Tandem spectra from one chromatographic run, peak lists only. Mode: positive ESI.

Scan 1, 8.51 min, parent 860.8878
803.223(100)
802.887(80)
803.557(77)
803.892(45)
804.225(16)
804.560(7)
820.054(5)
837.243(5)
857.259(4)
820.303(4)
837.578(4)
836.910(3)

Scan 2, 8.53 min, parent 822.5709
822.571(100)
803.224(31)
802.888(27)
803.558(22)
803.894(12)
820.057(8)
819.808(6)
820.307(6)
685.437(6)
819.556(5)
804.226(5)
820.554(3)
158.126(3)
820.807(2)

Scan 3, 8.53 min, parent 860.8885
803.224(100)
802.890(80)
803.558(71)
803.893(35)
804.224(17)
804.559(5)
837.240(5)
837.581(5)
836.910(4)
819.805(4)
820.054(4)

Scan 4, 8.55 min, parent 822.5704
822.571(100)
803.222(33)
802.888(25)
803.559(20)
803.894(10)
819.805(7)
820.304(7)
820.054(7)
685.438(5)
804.225(5)
819.555(4)
820.556(3)
783.528(2)
804.563(2)

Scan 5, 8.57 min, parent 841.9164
841.919(100)
822.570(90)
822.238(65)
822.908(42)
823.240(29)
802.891(16)
823.568(15)
803.561(15)
838.254(14)
803.221(13)
838.585(12)
837.914(11)
794.793(11)
783.539(10)

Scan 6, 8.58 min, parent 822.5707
822.571(100)
803.221(31)
802.889(25)
803.556(17)
803.891(10)
820.053(8)
819.803(7)
820.306(6)
819.553(4)
820.553(4)
685.439(4)
804.230(3)
158.125(2)
821.042(2)

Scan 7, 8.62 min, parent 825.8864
822.571(100)
822.905(67)
822.235(54)
823.239(38)
803.222(26)
802.888(20)
803.557(17)
823.573(17)
803.892(10)
823.910(5)
804.225(4)
821.898(3)

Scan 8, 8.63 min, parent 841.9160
841.917(100)
822.569(75)
822.234(69)
822.901(46)
823.239(22)
803.221(16)
821.896(13)
838.250(13)
823.571(11)
795.033(10)
802.890(8)
794.785(8)
803.554(7)
794.292(7)

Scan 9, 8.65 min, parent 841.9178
841.917(100)
822.235(54)
822.572(47)
822.907(33)
823.239(13)
803.554(9)
821.559(9)
837.914(9)
821.900(8)
823.575(8)
803.230(7)
838.253(7)
794.282(6)
802.883(5)

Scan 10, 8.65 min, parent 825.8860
822.571(100)
822.905(67)
822.236(53)
823.240(39)
803.223(20)
802.888(19)
823.573(18)
803.559(16)
803.891(8)
823.906(5)

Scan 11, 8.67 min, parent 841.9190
841.919(100)
822.572(59)
822.238(47)
822.907(33)
823.238(16)
823.569(9)
802.887(8)
838.250(7)
821.566(7)
803.560(7)
821.899(7)
838.585(6)
803.228(5)
837.914(5)

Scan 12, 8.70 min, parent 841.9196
841.918(100)
822.573(48)
822.239(42)
822.905(38)
823.237(15)
823.573(11)
837.921(9)
838.248(8)
802.893(8)
794.533(5)
821.908(5)
803.555(4)
838.584(4)
821.567(4)

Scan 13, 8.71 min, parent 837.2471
837.245(100)
685.438(52)
686.441(21)
834.315(17)
794.534(17)
794.290(15)
820.052(13)
819.807(12)
834.807(12)
794.780(12)
834.571(10)
795.028(9)
835.063(8)
834.068(7)

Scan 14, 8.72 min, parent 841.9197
841.920(100)
822.571(49)
822.239(43)
822.906(33)
823.242(13)
823.575(10)
837.916(7)
838.257(6)
838.582(6)
797.794(5)
802.893(5)
821.910(4)
803.555(4)
794.534(4)

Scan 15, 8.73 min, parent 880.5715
822.570(100)
822.236(80)
822.907(73)
823.241(30)
823.575(21)
821.906(11)
823.906(7)
803.559(7)
803.229(7)
802.894(5)
821.565(5)
856.596(5)
217.083(4)
834.572(3)

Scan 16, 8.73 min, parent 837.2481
837.247(100)
685.437(44)
794.285(17)
686.445(17)
834.314(16)
794.538(15)
794.036(10)
794.785(10)
834.818(9)
819.811(9)
835.560(9)
834.571(9)
820.054(8)
803.220(7)

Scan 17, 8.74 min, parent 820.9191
803.223(100)
802.890(86)
803.557(66)
817.900(33)
817.560(30)
783.288(24)
803.894(23)
525.350(22)
158.126(21)
438.283(20)
380.238(20)
783.529(20)
496.322(19)
685.441(19)

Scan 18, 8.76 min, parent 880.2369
822.572(100)
822.905(75)
822.238(66)
823.243(38)
823.577(17)
821.895(7)
803.223(7)
823.915(5)
856.591(5)
856.925(4)
803.570(4)
856.252(4)
802.893(4)
821.567(3)

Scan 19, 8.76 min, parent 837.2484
837.247(100)
685.439(39)
686.442(17)
794.286(14)
834.317(14)
834.569(11)
819.556(11)
834.070(10)
794.792(10)
820.057(10)
794.542(8)
834.822(7)
820.305(7)
812.561(7)

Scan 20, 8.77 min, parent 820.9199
802.891(100)
803.222(82)
803.558(57)
467.304(28)
783.527(25)
447.286(25)
438.279(22)
817.899(21)
525.350(21)
158.125(21)
117.055(20)
817.563(20)
783.276(18)
496.327(17)

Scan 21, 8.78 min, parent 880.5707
822.572(100)
822.907(69)
822.236(65)
823.240(39)
823.576(17)
823.907(6)
821.903(5)
856.600(5)
821.566(5)
803.218(5)
803.559(3)
802.886(3)

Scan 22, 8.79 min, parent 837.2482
837.247(100)
685.438(36)
686.440(21)
794.535(15)
834.564(14)
834.815(14)
820.051(11)
834.318(11)
794.287(10)
834.057(8)
819.801(8)
835.061(8)
835.314(8)
554.370(8)

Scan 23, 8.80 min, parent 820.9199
803.220(100)
803.553(84)
802.888(61)
467.303(43)
783.276(39)
409.258(39)
817.891(35)
438.280(30)
783.534(29)
685.437(28)
175.106(28)
554.370(27)
525.352(25)
496.329(24)

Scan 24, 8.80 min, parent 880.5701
822.570(100)
822.236(76)
822.906(68)
823.240(36)
823.576(14)
803.221(6)
823.912(6)
821.896(5)
856.591(4)
821.567(4)
802.880(3)
856.930(3)

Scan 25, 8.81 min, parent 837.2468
837.247(100)
685.435(33)
834.565(18)
686.438(14)
819.807(13)
794.292(12)
794.537(12)
834.070(12)
820.056(12)
834.318(12)
834.823(11)
835.061(8)
820.304(8)
795.041(8)

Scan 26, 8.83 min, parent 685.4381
685.438(100)

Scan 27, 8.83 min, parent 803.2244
803.223(100)
783.532(3)
783.027(3)
783.783(2)
409.265(2)
467.302(2)
583.387(2)
783.277(2)
447.287(2)
799.518(2)
757.762(2)
186.099(2)
784.040(2)
612.407(1)

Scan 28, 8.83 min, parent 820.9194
803.220(100)
802.889(65)
438.281(44)
467.302(42)
496.324(40)
783.531(37)
803.562(34)
117.056(34)
467.804(33)
685.439(33)
389.243(33)
186.100(29)
737.506(27)
525.849(26)

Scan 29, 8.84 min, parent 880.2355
822.571(100)
822.237(72)
822.907(68)
823.243(40)
823.573(18)
823.915(5)
821.905(5)
856.585(4)
856.259(3)
856.923(3)
821.562(3)

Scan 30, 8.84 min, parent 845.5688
841.918(100)
842.252(89)
822.571(65)
842.586(54)
822.905(47)
822.238(46)
841.583(30)
842.923(25)
823.239(24)
843.256(9)
823.574(8)
845.576(8)
685.442(7)
823.903(4)

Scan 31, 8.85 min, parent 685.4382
685.438(100)
519.262(1)

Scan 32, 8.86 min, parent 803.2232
803.223(100)
783.288(4)
783.530(4)
799.778(3)
784.025(3)
467.307(2)
505.331(2)
783.780(2)
758.023(2)
757.757(2)
757.511(2)
351.216(2)
380.236(2)
679.461(2)

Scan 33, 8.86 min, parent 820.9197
803.222(100)
802.887(91)
438.279(75)
525.351(52)
803.559(50)
496.324(50)
783.533(49)
685.434(49)
409.257(48)
583.394(45)
117.055(44)
783.027(43)
554.365(41)
670.462(40)

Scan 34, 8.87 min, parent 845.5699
842.252(100)
841.918(91)
822.572(72)
842.587(57)
822.235(55)
822.904(53)
841.585(30)
823.240(29)
842.922(25)
823.572(10)
843.256(7)
823.905(6)
685.443(6)
845.576(5)

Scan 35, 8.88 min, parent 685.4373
685.437(100)

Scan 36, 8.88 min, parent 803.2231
803.223(100)
783.529(6)
186.099(4)
783.279(4)
761.762(4)
784.036(3)
757.515(3)
758.005(3)
447.287(3)
438.784(3)
409.260(3)
758.516(3)
800.037(3)
762.017(2)

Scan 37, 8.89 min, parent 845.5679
842.253(100)
841.917(94)
822.570(84)
842.586(54)
822.904(50)
822.235(46)
841.580(30)
823.240(29)
842.919(24)
843.262(12)
823.571(11)
845.568(7)
685.436(6)
823.903(4)

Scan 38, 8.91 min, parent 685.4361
685.436(100)

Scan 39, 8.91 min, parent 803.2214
803.222(100)
783.775(5)
783.278(5)
758.009(4)
799.765(4)
783.529(4)
784.027(4)
783.037(4)
438.280(3)
186.098(3)
447.288(3)
761.518(3)
799.525(3)
762.012(3)

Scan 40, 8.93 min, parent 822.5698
822.569(100)
819.801(5)
820.305(4)
820.053(4)
820.552(2)
819.550(2)
467.301(2)
554.369(2)
409.260(2)
783.530(1)
438.281(1)
802.890(1)
496.323(1)
820.806(1)

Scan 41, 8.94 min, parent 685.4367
685.436(100)
519.253(1)

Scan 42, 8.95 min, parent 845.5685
842.251(100)
841.916(95)
822.569(66)
842.587(53)
822.236(52)
822.904(49)
841.581(33)
823.238(29)
842.917(25)
823.571(12)
845.572(9)
843.259(7)
685.433(7)
843.559(5)

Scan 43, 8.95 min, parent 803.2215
803.221(100)
783.526(16)
783.783(9)
758.019(5)
784.029(5)
783.280(5)
447.289(5)
799.517(5)
761.759(5)
801.528(5)
787.034(4)
783.019(4)
787.284(4)
438.280(3)

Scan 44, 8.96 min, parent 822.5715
822.571(100)
820.053(5)
820.307(4)
819.804(4)
819.552(3)
820.554(2)
467.304(2)
438.283(1)
783.529(1)
409.260(1)
380.235(1)
525.349(1)
820.802(1)
117.056(1)

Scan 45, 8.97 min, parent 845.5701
842.253(100)
841.919(95)
822.571(67)
822.237(50)
842.587(49)
822.905(48)
841.583(30)
823.238(26)
842.923(25)
823.572(11)
843.258(9)
845.572(8)
685.436(4)
823.913(4)

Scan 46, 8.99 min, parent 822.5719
822.572(100)
820.056(4)
819.805(4)
820.307(3)
820.556(2)
819.556(2)
438.281(1)
820.807(1)
783.536(1)
496.324(1)
409.262(1)
380.236(1)
467.306(1)
389.243(1)

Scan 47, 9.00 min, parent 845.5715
842.254(100)
841.920(94)
822.570(76)
842.588(58)
822.236(50)
822.905(49)
841.585(31)
842.921(27)
823.242(27)
823.573(12)
845.574(9)
685.435(8)
843.261(8)
823.912(5)

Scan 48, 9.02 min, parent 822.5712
822.571(100)
819.805(5)
820.304(4)
820.055(4)
820.555(2)
819.555(2)
783.277(1)
783.533(1)
438.282(1)
496.326(1)
820.811(1)
409.260(1)
467.302(1)
583.393(1)

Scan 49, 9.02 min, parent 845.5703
842.252(100)
841.919(89)
822.570(66)
842.586(50)
822.904(48)
822.235(45)
841.581(30)
823.238(28)
842.923(23)
823.572(12)
845.572(8)
843.257(7)
685.439(6)
823.910(4)

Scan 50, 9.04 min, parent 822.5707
822.571(100)
820.055(4)
820.307(4)
819.807(3)
820.555(2)
819.553(2)
467.305(1)
783.277(1)
496.322(1)
820.798(1)
380.237(1)
438.279(1)
525.850(1)
175.106(1)

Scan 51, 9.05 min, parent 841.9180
841.917(100)
822.569(45)
822.236(35)
822.905(26)
823.237(13)
823.567(7)
838.247(4)
798.042(4)
797.796(3)
783.532(2)
823.909(2)
496.322(2)
838.581(2)
798.546(2)

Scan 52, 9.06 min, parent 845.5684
841.918(100)
842.251(99)
822.569(76)
842.586(54)
822.235(51)
822.904(51)
841.582(30)
823.239(28)
842.920(22)
823.574(12)
843.252(9)
845.570(9)
823.908(7)
685.437(6)

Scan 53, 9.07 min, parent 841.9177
841.916(100)
822.569(44)
822.234(34)
822.907(24)
823.239(11)
823.566(6)
837.916(3)
838.250(2)
797.539(2)
823.907(2)
798.046(2)
808.799(2)
798.287(2)
797.795(2)

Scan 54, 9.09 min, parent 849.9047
822.571(100)
822.905(88)
822.237(72)
823.237(69)
685.438(37)
823.570(33)
809.047(21)
808.798(20)
686.440(19)
823.908(16)
809.298(13)
808.535(11)
846.070(10)
824.241(7)

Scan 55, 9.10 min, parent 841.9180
841.919(100)
822.572(46)
822.236(34)
822.907(25)
823.239(14)
823.576(6)
798.040(3)
798.290(2)
797.793(2)
838.252(2)
641.438(2)
838.578(2)
438.280(2)
467.302(2)

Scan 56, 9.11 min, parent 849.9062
822.570(100)
822.908(79)
822.236(65)
823.241(60)
823.573(36)
685.436(34)
809.050(26)
808.799(19)
809.297(16)
686.441(16)
823.914(13)
808.546(12)
846.072(10)
834.313(9)

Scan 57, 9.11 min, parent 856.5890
856.593(100)
809.046(20)
819.801(19)
822.905(16)
809.296(15)
808.796(15)
822.575(15)
831.907(14)
820.063(12)
809.556(12)
803.558(11)
831.572(11)
837.594(11)
837.248(10)

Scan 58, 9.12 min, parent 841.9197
841.921(100)
822.572(44)
822.239(34)
822.907(24)
823.240(14)
823.573(8)
797.800(4)
798.293(3)
798.041(3)
838.592(2)
823.814(2)
496.329(2)
808.803(2)
438.283(2)

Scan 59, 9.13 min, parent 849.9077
822.574(100)
822.907(95)
822.240(69)
823.244(53)
823.576(27)
685.442(26)
809.053(24)
823.910(22)
808.798(16)
809.302(14)
686.447(13)
808.550(11)
846.069(7)
847.056(7)

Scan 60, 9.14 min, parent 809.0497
809.052(100)
772.020(17)
765.525(11)
772.772(11)
772.525(11)
794.533(10)
787.034(10)
806.285(9)
772.282(9)
228.963(9)
758.519(9)
787.783(9)
268.981(8)
773.019(8)

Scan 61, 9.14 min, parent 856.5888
856.589(100)
819.809(19)
809.046(13)
809.542(13)
834.568(12)
808.805(12)
809.298(12)
837.249(12)
798.047(10)
822.909(10)
803.561(9)
822.238(9)
831.909(9)
820.052(9)

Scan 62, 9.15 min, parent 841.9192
841.919(100)
822.573(43)
822.908(28)
822.236(27)
823.246(13)
823.576(7)
797.795(3)
823.918(3)
798.048(3)
808.803(2)
496.325(2)
823.803(2)
798.536(2)
797.545(2)

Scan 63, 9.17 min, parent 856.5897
856.592(100)
820.056(22)
822.575(15)
808.553(14)
819.808(14)
809.300(13)
809.056(13)
845.329(11)
832.238(11)
841.907(10)
837.577(10)
853.313(10)
831.566(10)
834.812(10)

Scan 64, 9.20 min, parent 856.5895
856.594(100)
841.924(20)
809.299(18)
822.574(18)
809.051(18)
842.253(17)
808.795(16)
834.561(16)
820.295(15)
820.061(13)
831.564(13)
809.794(12)
822.234(12)
832.235(10)

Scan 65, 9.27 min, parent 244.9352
124.053(100)
148.057(25)
80.906(15)
165.086(12)
107.023(8)
82.904(7)
184.864(7)
83.019(6)
125.057(3)

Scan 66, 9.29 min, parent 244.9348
124.053(100)
148.057(36)
80.906(27)
165.086(13)
107.024(10)
184.862(7)
104.957(7)
83.020(6)
125.057(6)
82.904(6)

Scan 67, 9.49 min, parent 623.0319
540.004(100)
623.031(80)
477.984(43)
558.015(35)
393.963(28)
475.988(24)
455.982(19)
228.962(15)
351.948(13)
413.969(12)
415.965(11)
331.941(10)
541.008(9)
457.975(8)

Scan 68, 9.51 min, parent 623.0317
540.004(100)
623.032(79)
477.985(37)
558.014(30)
475.987(25)
393.962(23)
455.982(19)
413.969(13)
415.966(12)
351.950(11)
331.942(10)
541.006(9)
289.927(8)
457.978(7)

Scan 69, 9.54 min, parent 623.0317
540.004(100)
623.032(98)
558.013(38)
477.984(36)
393.962(24)
475.990(24)
455.982(22)
413.968(16)
331.941(14)
415.966(14)
541.009(10)
351.949(9)
457.977(8)
289.927(7)

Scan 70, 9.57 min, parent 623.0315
540.004(100)
623.032(84)
477.984(36)
558.014(35)
393.962(25)
475.990(24)
455.983(20)
413.969(16)
331.941(14)
415.965(13)
351.949(10)
541.006(9)
457.980(8)
289.928(7)

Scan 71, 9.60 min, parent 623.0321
623.032(100)
540.004(99)
477.984(44)
558.015(39)
393.962(25)
475.988(23)
455.981(20)
413.968(15)
415.965(13)
331.943(13)
541.007(11)
351.950(10)
457.977(8)
395.955(7)

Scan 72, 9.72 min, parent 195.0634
132.926(100)
150.939(82)
72.894(38)
138.035(32)
142.923(25)
70.914(21)
114.912(13)
90.908(12)
110.035(11)
155.945(11)
111.948(10)
195.063(8)
168.951(8)
130.930(7)

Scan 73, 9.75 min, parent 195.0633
132.926(100)
150.939(85)
138.035(43)
72.894(38)
142.923(27)
70.914(19)
114.912(14)
155.946(12)
90.908(11)
111.948(10)
168.951(10)
123.009(9)
110.035(9)
130.930(9)

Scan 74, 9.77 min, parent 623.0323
540.004(100)
623.031(85)
477.984(40)
558.015(34)
393.962(26)
475.989(25)
455.981(24)
413.970(18)
415.965(16)
331.941(14)
351.949(13)
541.006(11)
289.928(7)
457.978(6)

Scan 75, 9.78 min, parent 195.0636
132.926(100)
150.939(87)
138.035(57)
72.894(32)
142.923(27)
110.035(19)
70.914(16)
195.064(15)
155.945(13)
114.913(12)
90.908(11)
173.958(11)
168.953(10)
123.009(10)

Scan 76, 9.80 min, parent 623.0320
540.003(100)
623.032(91)
477.984(40)
558.015(33)
475.990(26)
393.962(26)
455.982(25)
415.964(16)
413.969(15)
331.942(14)
351.950(10)
541.007(10)
289.928(9)
457.977(7)

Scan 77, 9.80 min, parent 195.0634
132.926(100)
150.939(91)
138.035(69)
72.894(32)
142.923(23)
195.063(19)
110.035(19)
155.945(14)
70.914(14)
111.949(14)
114.912(13)
123.009(10)
90.908(10)
173.957(9)

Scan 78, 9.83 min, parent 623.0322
540.003(100)
623.032(81)
477.984(38)
558.015(32)
393.962(26)
475.989(25)
455.980(21)
413.970(18)
331.942(15)
415.964(14)
351.949(10)
541.007(9)
457.978(8)
289.929(8)

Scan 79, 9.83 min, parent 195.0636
132.926(100)
138.035(79)
150.939(78)
72.894(35)
195.064(23)
142.923(23)
70.914(18)
110.036(17)
155.945(13)
111.949(12)
114.913(12)
123.009(11)
168.952(10)
130.930(9)

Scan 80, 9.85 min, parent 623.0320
540.003(100)
623.032(79)
477.984(38)
558.015(31)
475.988(26)
393.962(25)
455.982(21)
413.970(17)
415.964(16)
331.941(15)
351.950(10)
541.006(10)
289.929(8)
457.978(8)

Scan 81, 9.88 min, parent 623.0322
540.003(100)
623.031(79)
477.984(40)
558.015(32)
393.962(26)
475.988(24)
455.981(21)
413.969(15)
415.966(13)
331.941(13)
541.005(11)
351.949(10)
289.928(8)
353.945(6)

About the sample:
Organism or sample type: Paenibacillus
Acquired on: impact HD
Sample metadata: medium: BHI; time: 96 h; material: bacterial culture extract; treatment: coffee extract
Project: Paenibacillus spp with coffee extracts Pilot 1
